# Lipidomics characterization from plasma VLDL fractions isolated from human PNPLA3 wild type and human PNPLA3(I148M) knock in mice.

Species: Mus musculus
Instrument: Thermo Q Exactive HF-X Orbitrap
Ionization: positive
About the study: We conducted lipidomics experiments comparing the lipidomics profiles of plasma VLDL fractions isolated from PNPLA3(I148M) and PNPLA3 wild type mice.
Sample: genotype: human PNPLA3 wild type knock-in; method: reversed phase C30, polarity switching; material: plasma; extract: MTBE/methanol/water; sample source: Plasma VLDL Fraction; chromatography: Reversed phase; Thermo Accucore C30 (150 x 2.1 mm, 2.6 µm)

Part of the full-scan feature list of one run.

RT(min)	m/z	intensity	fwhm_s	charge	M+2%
25.34	361.2328	5.2e5	8	-	-
25.34	295.2490	5.1e5	9	-	-
25.34	263.1867	4.8e5	13	-	-
25.34	277.1404	4.6e5	37	-	-
25.34	235.1186	4.3e5	9	-	-
25.34	244.1405	4.2e5	12	-	-
25.34	293.1971	3.6e5	13	-	-
25.34	226.0991	3.5e5	149	-	-
25.34	274.1508	3.4e5	8	-	-
25.34	267.1564	3.3e5	13	-	-
25.34	307.1762	3.1e5	4	-	-
25.34	255.1450	2.8e5	16	-	-
25.34	276.1568	2.8e5	6	-	-
25.34	297.1922	2.8e5	12	-	-
25.34	413.3239	2.7e5	8	-	-
25.34	297.2286	2.7e5	6	-	-
25.34	343.2343	2.6e5	7	-	-
25.34	321.1920	2.4e5	5	-	-
25.34	256.1403	2.3e5	5	-	-
25.34	330.1882	2.1e5	9	-	-
25.34	256.2018	1.8e5	4	-	-
25.34	311.2440	1.8e5	11	-	-
25.36	294.9388	8.6e5	6	-	-
25.36	323.1451	8.2e5	9	-	-
25.36	301.1616	7.6e5	8	-	-
25.36	265.1658	7.3e5	9	-	-
25.36	289.1615	6.6e5	8	-	-
25.36	362.9261	5.9e5	5	-	-
25.36	277.2385	5.2e5	11	-	-
25.36	260.1353	4.7e5	8	-	-
25.36	270.1558	4.6e5	8	-	-
25.36	430.9138	4.4e5	6	-	-
25.36	277.1657	4.1e5	7	-	-
25.36	295.1510	3.5e5	16	-	-
25.36	267.1444	3.2e5	11	-	-
25.36	228.1456	3.0e5	34	-	-
25.36	307.2127	3.0e5	13	-	-
25.36	333.2030	2.9e5	12	-	-
25.36	322.1620	2.7e5	7	-	-
25.36	296.1332	2.7e5	10	-	-
